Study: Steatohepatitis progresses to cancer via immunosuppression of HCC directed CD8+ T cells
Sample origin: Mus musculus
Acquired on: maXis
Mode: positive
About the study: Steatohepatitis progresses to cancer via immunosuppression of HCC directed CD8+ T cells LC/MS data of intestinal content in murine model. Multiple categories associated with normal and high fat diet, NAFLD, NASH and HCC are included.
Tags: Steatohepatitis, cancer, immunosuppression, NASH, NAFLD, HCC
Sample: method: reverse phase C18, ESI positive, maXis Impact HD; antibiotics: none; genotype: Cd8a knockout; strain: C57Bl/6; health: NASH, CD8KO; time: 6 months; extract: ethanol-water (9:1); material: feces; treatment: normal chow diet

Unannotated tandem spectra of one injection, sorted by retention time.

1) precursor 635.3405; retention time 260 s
m/e	I (%)
84.0784	23
285.1620	21
343.1585	23
358.1496	22
359.1570	21
387.1918	100
388.1928	41
465.2270	43
466.2267	26
511.2678	55
589.3024	36
590.3135	26
632.3449	25
635.3421	38

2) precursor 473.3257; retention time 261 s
m/e	I (%)
119.0872	54
189.1626	56
199.1497	45
245.1564	63
323.1678	44
345.1426	86
409.3111	46
437.3094	44
453.3017	48
455.3118	66
470.3076	66
471.1755	49
471.2411	58
471.2913	100

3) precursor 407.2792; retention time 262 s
m/e	I (%)
96.0441	40
252.1908	37
271.1771	42
351.2317	60
353.2464	95
369.2438	48
371.2606	100
387.2501	49
388.2573	44
389.2679	64
390.2805	47
405.2215	42
405.2703	59
407.2759	79

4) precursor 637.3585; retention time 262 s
m/e	I (%)
299.1367	26
358.1554	22
359.1601	27
387.1930	100
388.1978	24
464.2211	24
465.2292	18
466.2342	77
512.2772	32
513.2833	42
591.3176	71
592.3257	30
635.3475	49
637.3606	71

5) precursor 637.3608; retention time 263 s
m/e	I (%)
299.1386	35
359.1594	26
387.1930	100
388.1971	27
465.2289	30
466.2355	85
467.2347	25
512.2729	25
513.2831	53
589.2986	32
591.3182	94
592.3244	25
635.3423	52
637.3630	93

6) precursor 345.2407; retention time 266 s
m/e	I (%)
147.1177	87
159.1199	93
161.1334	95
166.0943	60
243.1461	56
257.1642	60
281.1187	48
291.1958	96
297.1093	55
299.2467	49
309.2020	91
325.2176	54
327.2326	100
343.2084	60

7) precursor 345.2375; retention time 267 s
m/e	I (%)
119.0853	24
243.1499	31
245.1333	32
257.1692	68
278.2502	31
283.1544	29
291.1979	35
293.2079	23
301.1590	48
309.2088	25
314.1580	25
315.2331	23
326.2678	28
327.2366	100

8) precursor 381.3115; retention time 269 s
m/e	I (%)
89.1064	27
98.0608	11
105.0695	13
159.1226	22
257.1885	12
346.2754	18
362.1919	12
363.2284	18
363.2666	17
363.3018	27
364.2695	13
379.2070	27
379.2685	27
381.3081	100

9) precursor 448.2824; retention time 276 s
m/e	I (%)
137.0477	25
156.1008	24
161.1334	28
177.1327	23
273.1608	23
279.2051	22
382.1186	22
395.3047	28
413.3043	29
429.3014	41
433.3221	22
445.3224	25
446.2820	52
448.2871	100

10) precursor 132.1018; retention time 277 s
m/e	I (%)
86.0955	89
132.1020	100

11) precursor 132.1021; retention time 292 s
m/e	I (%)
75.0102	7
86.0961	100
122.0186	4
132.1006	72

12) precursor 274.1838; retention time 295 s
m/e	I (%)
127.0187	15
128.0662	21
142.0789	22
147.1190	18
161.1279	16
181.0904	16
211.1276	25
229.1440	100
232.1190	18
241.1541	15
250.1363	34
257.1599	74
258.1517	17
264.1477	18

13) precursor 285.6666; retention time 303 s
m/e	I (%)
81.0673	29
178.0947	24
203.0593	22
206.1163	46
215.1216	100
224.1297	100
233.1302	58
242.1342	67
251.1429	71
260.1455	93
263.1531	28
272.1597	57
274.1513	22
283.1628	26

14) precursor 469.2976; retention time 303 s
m/e	I (%)
355.2648	62
410.2581	46
411.2258	36
419.2647	51
419.7657	32
428.2699	28
429.2303	68
446.2789	48
446.7805	32
447.2423	83
448.2465	31
457.7887	100
458.2917	33
465.2527	84

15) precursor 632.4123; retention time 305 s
m/e	I (%)
192.1085	13
305.1512	13
355.2594	43
373.2772	16
411.2306	15
429.2305	20
447.2437	36
465.2491	27
466.2486	16
629.2925	17
629.3762	24
630.2585	16
630.3253	31
632.4149	100

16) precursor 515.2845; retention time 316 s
m/e	I (%)
144.1037	9
219.1394	10
243.1186	10
259.1814	32
260.1829	10
295.1569	14
400.2616	22
453.3029	13
499.3051	41
500.3054	14
512.2828	11
512.3079	14
513.3270	21
515.2849	100

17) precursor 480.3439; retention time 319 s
m/e	I (%)
428.2906	12
429.3016	7
434.3116	8
434.3335	9
441.3283	7
446.3061	17
459.3370	12
461.2962	7
464.3233	13
465.3080	9
477.3392	9
478.2824	14
478.3282	17
480.3426	100

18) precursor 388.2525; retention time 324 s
m/e	I (%)
93.0675	25
95.0873	29
123.0802	33
145.0987	37
161.0930	29
279.1819	30
353.2480	78
355.2564	52
369.2505	49
371.2586	48
372.2536	35
373.2737	100
386.2408	30
388.2543	77

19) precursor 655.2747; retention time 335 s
m/e	I (%)
177.0512	1
255.1337	1
523.2432	3
537.2468	3
538.2643	2
595.2659	1
596.2629	10
597.2717	2
598.2672	2
651.4379	1
652.3585	2
653.4142	3
653.4556	1
655.2762	100

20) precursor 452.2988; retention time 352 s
m/e	I (%)
189.1637	13
213.1640	15
355.2633	17
357.2799	18
373.2689	18
414.3076	14
431.2535	19
437.3039	17
449.2604	18
449.3417	12
450.2633	13
450.2932	23
450.3352	20
452.2997	100

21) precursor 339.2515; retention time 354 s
m/e	I (%)
157.1079	4
161.0798	4
217.1472	5
228.0485	6
233.1329	4
240.1236	6
265.1471	4
287.7172	4
300.1901	5
303.2324	5
307.6634	5
308.1582	8
337.2375	14
339.2522	100

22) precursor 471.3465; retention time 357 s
m/e	I (%)
119.0852	20
145.1027	32
149.0962	23
161.1333	21
173.1328	18
187.1481	30
233.1578	25
409.3081	18
427.3205	23
435.3285	26
453.3359	50
455.3180	24
469.3145	26
471.3433	100

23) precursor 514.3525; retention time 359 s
m/e	I (%)
81.0715	4
395.2352	6
413.2436	7
431.2498	8
449.2567	5
465.2498	7
467.2740	4
468.2351	4
473.3224	4
484.3450	5
495.2628	15
511.3038	4
512.3379	44
514.3528	100

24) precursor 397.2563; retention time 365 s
m/e	I (%)
88.1178	4
131.0848	5
145.0992	4
158.0712	4
203.9195	3
205.1582	3
279.2004	4
322.2220	4
353.2043	16
356.3602	4
371.2082	6
394.7549	4
395.2301	6
397.2545	100

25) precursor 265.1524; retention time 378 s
m/e	I (%)
91.0509	19
95.0850	20
106.0304	18
169.1643	30
183.0844	18
188.1516	18
195.1842	19
215.1178	18
220.0633	19
235.1161	38
245.1387	100
249.0660	18
254.1444	76
262.1460	20

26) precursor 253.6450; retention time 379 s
m/e	I (%)
130.0901	22
167.1436	20
172.0830	28
212.1030	24
215.0500	25
223.1150	100
224.1274	33
229.0570	21
232.1260	82
233.1276	67
234.8703	23
241.1290	48
242.1323	21
245.1431	39

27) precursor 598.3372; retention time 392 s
m/e	I (%)
146.0598	5
162.0556	67
163.0572	5
190.0503	19
191.0543	5
208.0619	100
209.0651	13
227.1840	5
299.2605	7
355.2658	50
356.2664	7
562.3149	5
580.3279	5
595.3188	5

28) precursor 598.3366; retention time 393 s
m/e	I (%)
162.0556	67
163.0571	5
190.0506	17
208.0615	100
209.0654	11
245.1535	3
247.1758	3
299.2589	6
355.2650	31
356.2669	12
562.3113	6
580.3266	4
581.3324	2
598.3340	3

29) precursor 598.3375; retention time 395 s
m/e	I (%)
162.0557	40
163.0586	5
190.0504	19
208.0619	100
209.0634	6
299.2615	6
335.2632	9
355.2655	43
356.2668	9
562.3127	7
580.3320	5
595.4105	4
596.3669	6
598.3441	6

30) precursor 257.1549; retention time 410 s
m/e	I (%)
109.1035	15
133.1038	15
171.0862	16
177.0891	9
178.0943	12
184.0998	10
216.1297	11
225.1343	58
233.1312	42
234.1414	100
237.1457	18
243.1477	30
246.1469	56
255.0641	10

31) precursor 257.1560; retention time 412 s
m/e	I (%)
81.0673	16
137.0298	16
175.0918	15
191.0415	16
196.0936	17
216.1273	14
224.1240	19
225.1370	51
233.1302	100
234.1399	84
237.1458	16
241.1227	16
246.1479	88
255.1539	14

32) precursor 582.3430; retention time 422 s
m/e	I (%)
128.0482	5
146.0601	55
147.0634	8
174.0562	16
175.0576	5
192.0661	100
193.0677	11
337.2756	7
355.2643	36
356.2673	10
564.3251	5
579.2983	7
580.4094	6
580.4623	5

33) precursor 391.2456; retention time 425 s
m/e	I (%)
95.0839	7
110.0710	6
136.0694	4
137.0551	4
156.0810	7
167.0696	9
187.1571	4
233.1193	6
287.1967	3
292.2056	4
389.2109	6
389.3168	5
389.3556	6
391.2451	100

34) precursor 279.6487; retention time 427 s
m/e	I (%)
81.0700	42
95.0866	41
107.0830	42
109.0978	73
111.0782	39
136.9347	66
147.1260	61
172.9526	100
184.0702	42
210.9707	51
228.9787	57
240.1040	55
249.1194	86
266.1349	55

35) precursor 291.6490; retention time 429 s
m/e	I (%)
86.0987	30
112.9896	27
125.0019	39
130.9996	25
145.1008	38
172.9499	23
181.0340	24
184.0742	100
198.9739	26
240.1030	98
251.1691	24
269.2278	28
270.1565	27
283.1452	25

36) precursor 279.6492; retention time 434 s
m/e	I (%)
81.0696	27
86.0981	28
104.1067	62
112.9919	30
125.0015	30
136.9325	17
154.9447	34
172.9534	15
180.9597	13
184.0735	100
198.9662	26
223.0987	16
240.1012	27
271.1427	23

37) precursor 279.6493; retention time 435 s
m/e	I (%)
104.1054	45
109.0993	35
112.9886	26
124.9972	40
131.0122	21
172.9518	38
180.9586	30
184.0761	100
192.9545	26
198.9702	25
210.9696	23
216.9790	31
240.0961	31
246.9892	26

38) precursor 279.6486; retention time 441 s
m/e	I (%)
86.0904	48
95.0851	96
136.9317	100
137.1292	62
139.0331	39
147.1116	56
154.9444	54
172.9629	41
184.0735	48
210.9745	40
216.9787	41
240.1031	70
263.1650	38
263.2527	38

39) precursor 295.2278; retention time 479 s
m/e	I (%)
121.1054	19
135.1151	26
136.9323	26
152.0131	29
154.9423	20
172.9523	30
180.9561	20
228.9710	20
251.2546	17
260.1682	22
277.2176	100
278.2241	25
278.2594	19
293.2985	32

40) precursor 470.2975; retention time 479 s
m/e	I (%)
83.0845	6
98.9841	26
111.1173	4
155.0106	100
156.0140	5
173.0215	26
229.0484	56
297.2794	8
327.2891	31
328.2928	8
395.2548	9
450.2950	10
468.3082	27
470.2971	14

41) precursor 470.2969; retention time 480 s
m/e	I (%)
98.9844	17
155.0111	100
156.0155	3
173.0224	23
229.0486	44
230.0517	3
297.2790	7
327.2920	26
328.2910	4
395.2561	10
450.2983	4
467.3271	3
468.3109	14
470.2943	10

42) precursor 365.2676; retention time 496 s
m/e	I (%)
123.0416	4
145.1011	2
149.1088	7
149.1354	1
308.2966	1
345.2870	1
345.3298	9
346.2867	2
346.3327	2
363.2188	10
363.2498	15
363.2867	6
363.3376	20
365.2665	100

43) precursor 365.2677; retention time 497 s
m/e	I (%)
123.0435	6
137.0577	3
149.0570	4
149.1076	9
163.0759	3
319.3075	3
324.2935	2
345.3296	12
346.3324	4
348.3201	4
363.2159	9
363.2518	28
363.3377	31
365.2672	100

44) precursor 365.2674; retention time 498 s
m/e	I (%)
95.0845	2
123.0456	4
149.1070	4
150.1180	3
308.2868	2
345.2809	3
345.3268	11
347.3060	3
347.3362	2
363.2153	8
363.2518	27
363.2981	7
363.3405	18
365.2678	100

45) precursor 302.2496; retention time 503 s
m/e	I (%)
81.0685	12
119.0800	11
136.9324	10
143.0377	9
149.1357	8
154.9393	7
260.1675	9
281.1885	11
281.6866	8
289.6952	9
291.1743	16
292.1948	100
292.6941	30
302.2487	15

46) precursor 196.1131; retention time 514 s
m/e	I (%)
81.0688	19
98.9742	12
107.0840	13
131.0007	100
135.0366	11
135.1219	12
149.0136	33
153.0761	10
160.1271	10
164.1559	17
167.0181	55
168.0334	19
169.1732	10
196.1145	97

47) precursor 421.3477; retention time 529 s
m/e	I (%)
109.1002	10
119.0866	15
135.1174	11
147.1196	12
149.1353	14
155.0094	12
177.1677	18
183.0424	20
187.1509	10
191.1457	9
201.1610	10
219.1753	9
419.3293	18
421.3465	100

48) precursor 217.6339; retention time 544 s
m/e	I (%)
81.0699	19
98.1043	6
109.1031	10
123.1162	9
131.0008	55
133.1010	10
135.0010	8
149.0130	100
153.1319	6
167.0244	45
168.0229	7
197.1221	53
206.1259	94
207.1309	6

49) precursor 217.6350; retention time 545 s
m/e	I (%)
79.0513	5
95.0848	23
97.0991	6
109.0994	10
131.0022	42
133.1019	9
147.1209	6
149.0133	36
149.1336	4
161.1347	8
167.0225	28
175.1511	11
197.1205	81
206.1275	100

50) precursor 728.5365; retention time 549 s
m/e	I (%)
131.0020	3
197.1213	2
319.1973	2
337.2070	8
374.2606	30
374.7619	15
375.2663	4
377.2679	100
378.2714	17
551.3985	19
551.8992	14
552.4012	5

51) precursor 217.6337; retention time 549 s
m/e	I (%)
81.0664	22
95.0858	17
109.0993	11
123.1126	18
131.0020	50
149.0131	50
161.1293	10
167.0225	29
175.1459	8
197.1212	99
198.1221	8
206.1264	100
207.1277	12
215.1285	8

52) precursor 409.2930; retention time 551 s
m/e	I (%)
123.0466	5
155.0126	2
181.0843	2
183.0451	5
279.1995	2
284.2643	3
334.6729	2
389.3085	10
390.3239	2
393.3488	3
407.3221	5
407.3411	6
407.3996	3
409.2936	100

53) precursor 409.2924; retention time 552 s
m/e	I (%)
83.0871	5
85.1033	4
123.0232	4
123.0439	74
124.0465	5
155.0117	10
263.2047	4
307.2805	4
389.3057	55
390.3072	14
391.3175	3
392.3369	4
407.3174	32
409.2921	100

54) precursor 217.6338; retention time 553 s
m/e	I (%)
81.0687	16
112.9905	7
118.0789	7
119.0847	7
131.0016	40
137.1322	10
147.1279	8
149.0119	39
150.0213	8
167.0263	36
197.1223	100
198.1220	12
206.1248	63
207.1309	20

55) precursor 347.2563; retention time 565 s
m/e	I (%)
85.0988	6
112.0285	13
123.1152	6
202.1687	9
222.1245	8
239.2421	9
261.1082	9
290.1818	6
313.1995	6
313.2445	6
331.2901	6
331.3896	7
345.2431	15
347.2574	100

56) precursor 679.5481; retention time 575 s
m/e	I (%)
349.2722	100
350.2743	37
351.2770	3
353.2674	59
354.2697	8

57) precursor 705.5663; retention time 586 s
m/e	I (%)
184.0743	62
185.0769	5
345.2416	6
346.2441	6
349.2726	100
350.2762	21
351.2813	3
353.2682	8
379.2837	28
380.2898	4
703.5791	13

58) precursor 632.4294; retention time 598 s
m/e	I (%)
137.0585	6
138.0653	2
147.1152	3
173.0219	4
173.0956	3
198.0564	11
216.0642	100
217.0663	4
280.2372	4
355.0757	3
629.4393	5
630.4471	6
630.8994	3
632.4333	11

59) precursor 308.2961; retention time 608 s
m/e	I (%)
95.0858	4
98.0579	5
137.1336	3
149.1334	2
151.1468	4
154.1239	3
168.1441	3
170.1505	3
173.1365	2
210.1862	3
224.2061	2
271.2413	2
289.2614	2
308.2954	100

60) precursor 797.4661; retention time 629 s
m/e	I (%)
146.9818	2
184.0744	12
225.1113	3
309.1685	10
313.1276	2
409.2237	2
493.2752	2
511.2879	6
621.4865	2
652.5415	4
695.4003	4
793.5487	4
794.5544	5
797.4678	100
